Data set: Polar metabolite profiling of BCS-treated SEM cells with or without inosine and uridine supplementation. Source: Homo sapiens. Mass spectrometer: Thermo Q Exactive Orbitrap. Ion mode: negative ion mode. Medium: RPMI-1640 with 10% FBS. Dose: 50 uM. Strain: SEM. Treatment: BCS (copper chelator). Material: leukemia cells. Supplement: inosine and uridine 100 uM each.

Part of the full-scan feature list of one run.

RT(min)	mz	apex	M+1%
12.09	119.000	1.8e5	-
12.09	335.062	1.4e5	-
12.09	263.475	1.2e5	-
12.09	203.020	8.4e4	-
12.11	153.992	3.6e5	-
12.11	461.903	1.0e5	-
12.11	168.014	7.1e4	-
12.11	452.076	6.6e4	-
12.13	98.967	1.6e5	-
12.13	431.047	1.2e5	-
12.13	249.025	1.2e5	-
12.13	425.038	1.0e5	-
12.13	81.046	9.2e4	-
12.13	406.031	8.8e4	-
12.13	375.038	8.3e4	-
12.13	161.047	7.2e4	-
12.13	182.994	6.7e4	-
12.13	267.036	6.2e4	-
12.13	124.018	5.7e4	-
12.15	261.025	4.2e5	-
12.15	383.046	3.2e5	-
12.15	385.062	1.9e5	-
12.15	317.051	7.6e4	-
12.15	521.058	6.8e4	-
12.15	259.977	6.6e4	-
12.17	188.983	8.7e4	-
12.17	297.083	8.0e4	-
12.17	474.897	6.7e4	-
12.17	261.061	6.0e4	-
12.17	130.016	5.3e4	-
12.17	288.917	5.0e4	-
12.19	198.063	4.0e5	-
12.19	539.069	1.6e5	43
12.19	205.160	9.7e4	-
12.19	153.993	9.4e4	-
12.19	394.938	8.3e4	-
12.19	193.036	8.2e4	-
12.19	155.019	7.8e4	-
12.19	131.000	5.9e4	-
12.19	92.027	5.9e4	-
12.19	235.943	5.9e4	-
12.19	171.031	4.9e4	-
12.21	113.026	1.6e5	-
12.21	189.041	1.1e5	-
12.21	429.058	1.0e5	-
12.21	82.961	7.3e4	-
12.23	96.960	1.3e6	-
12.23	341.073	3.2e5	15
12.23	150.021	5.5e4	-
12.23	116.000	4.6e4	-
12.25	216.015	9.4e5	-
12.25	158.995	1.2e5	-
12.25	134.995	9.7e4	-
12.25	286.919	9.1e4	-
12.27	426.937	4.9e5	-
12.27	426.057	4.6e5	-
12.27	428.057	2.8e5	-
12.27	512.954	2.0e5	26
12.27	112.005	1.2e5	-
12.27	467.048	1.1e5	-
12.27	212.003	6.1e4	-
12.27	389.985	4.2e4	-
12.27	554.967	3.0e4	-
12.27	163.078	3.0e4	-
12.29	297.883	1.3e5	-
12.29	181.015	6.4e4	-
12.29	175.018	6.4e4	-
12.29	538.086	5.2e4	-
12.29	454.092	5.0e4	-
12.29	340.204	4.6e4	-
12.29	309.010	3.7e4	-
12.31	315.995	7.8e4	-
12.31	284.267	7.4e4	-
12.31	566.081	4.4e4	-
12.31	124.042	4.0e4	-
12.31	236.106	3.9e4	-
12.31	423.078	3.5e4	-
12.31	173.959	3.4e4	-
12.33	96.960	1.2e6	-
12.33	295.885	1.8e5	-
12.33	293.015	1.3e5	-
12.33	516.965	7.7e4	-
12.33	198.059	7.7e4	-
12.33	116.989	6.5e4	-
12.33	211.019	5.2e4	-
12.33	108.023	3.2e4	-
12.33	194.988	3.1e4	-
12.35	323.062	1.1e5	-
12.35	236.932	4.3e4	-
12.37	172.026	3.2e5	-
12.37	579.028	1.5e5	-
12.37	353.036	1.2e5	-
12.37	533.078	6.8e4	-
12.37	235.046	6.7e4	-
12.37	322.050	3.5e4	-
12.39	451.073	2.6e5	-
12.39	141.021	1.5e5	-
12.39	381.032	9.2e4	-
12.39	146.995	5.8e4	-
12.39	143.036	4.8e4	-
12.39	118.006	4.8e4	-
12.39	152.982	4.0e4	-
12.39	96.985	3.3e4	-
12.41	387.057	1.1e5	-
12.41	427.940	8.9e4	-
12.41	173.083	3.1e4	-
12.42	229.987	5.9e4	-
12.42	531.027	4.1e4	-
12.42	413.014	3.3e4	-
12.44	361.041	7.8e5	-
12.44	321.046	2.5e5	-
12.44	393.067	4.4e4	-
12.44	210.034	4.2e4	-
12.44	154.965	3.2e4	-
12.46	199.009	1.8e5	-
12.46	515.088	1.7e5	-
12.46	78.959	7.3e4	-
12.46	240.052	5.9e4	-
12.46	371.025	5.9e4	-
12.46	356.026	5.8e4	-
12.46	476.072	3.5e4	-
12.48	405.067	6.4e4	-
12.48	411.048	4.2e4	-
12.50	349.041	1.3e6	14
12.50	521.983	8.4e5	-
12.50	271.473	2.5e5	18
12.50	544.953	1.1e5	-
12.50	201.005	3.9e4	-
12.50	216.993	3.2e4	-
12.52	345.058	2.4e5	14
12.52	341.015	4.6e4	-
12.52	277.020	4.2e4	-
12.52	193.025	3.9e4	-
12.52	379.052	3.0e4	-
12.54	184.962	4.7e4	-
12.54	298.914	3.4e4	-
12.54	272.992	3.3e4	-
12.56	543.951	4.5e5	-
12.56	390.037	1.4e5	-
12.56	309.046	8.4e4	-
12.56	585.076	5.8e4	-
12.56	493.064	4.8e4	-
12.56	537.102	4.3e4	-
12.58	289.020	4.1e5	16
12.58	442.017	9.5e4	-
12.58	187.997	7.6e4	-
12.58	392.036	7.2e4	-
12.58	509.059	5.9e4	-
12.58	504.984	5.5e4	-
12.58	100.004	4.0e4	-
12.58	516.092	3.5e4	-
12.61	231.015	3.1e5	11
12.61	231.955	9.9e4	-
12.61	545.950	7.0e4	-
12.61	193.009	6.6e4	-
12.61	424.054	5.7e4	-
12.61	175.018	5.6e4	-
12.61	295.067	4.0e4	-
12.61	395.047	3.7e4	-
12.63	245.030	3.8e5	10
12.63	159.031	2.5e5	-
12.63	565.935	4.8e4	-
12.63	393.048	4.0e4	-
12.65	503.981	1.9e5	-
12.65	522.986	1.1e5	-
12.65	208.977	1.0e5	-
12.65	567.065	6.0e4	-
12.65	228.014	3.2e4	-
12.67	169.015	2.7e5	-
12.67	187.026	1.7e5	-
12.67	272.472	4.3e4	-
12.67	241.218	3.5e4	-
12.67	121.001	3.3e4	-
12.67	306.995	2.7e4	-
12.69	80.965	9.9e5	-
12.69	167.000	1.2e5	-
12.69	369.008	1.1e5	-
12.69	347.048	1.0e5	-
12.69	397.043	7.5e4	-
12.69	258.025	7.1e4	-
12.69	230.963	6.9e4	-
12.69	199.026	6.1e4	-
12.69	336.327	4.9e4	-
12.69	243.015	4.8e4	-
12.69	186.042	4.4e4	-
12.69	198.018	4.0e4	-
12.69	490.874	3.9e4	-
12.69	790.941	3.9e4	-
12.69	88.040	3.1e4	-
12.71	379.032	4.6e5	10
12.71	303.036	3.9e5	12
12.71	157.015	2.5e5	-
12.71	205.000	1.4e5	-
12.71	335.026	8.3e4	-
12.71	584.092	5.6e4	-
12.71	449.038	5.3e4	-
12.71	255.015	5.3e4	-
12.71	365.975	4.7e4	-
12.71	450.999	4.4e4	-
12.71	533.078	4.2e4	-
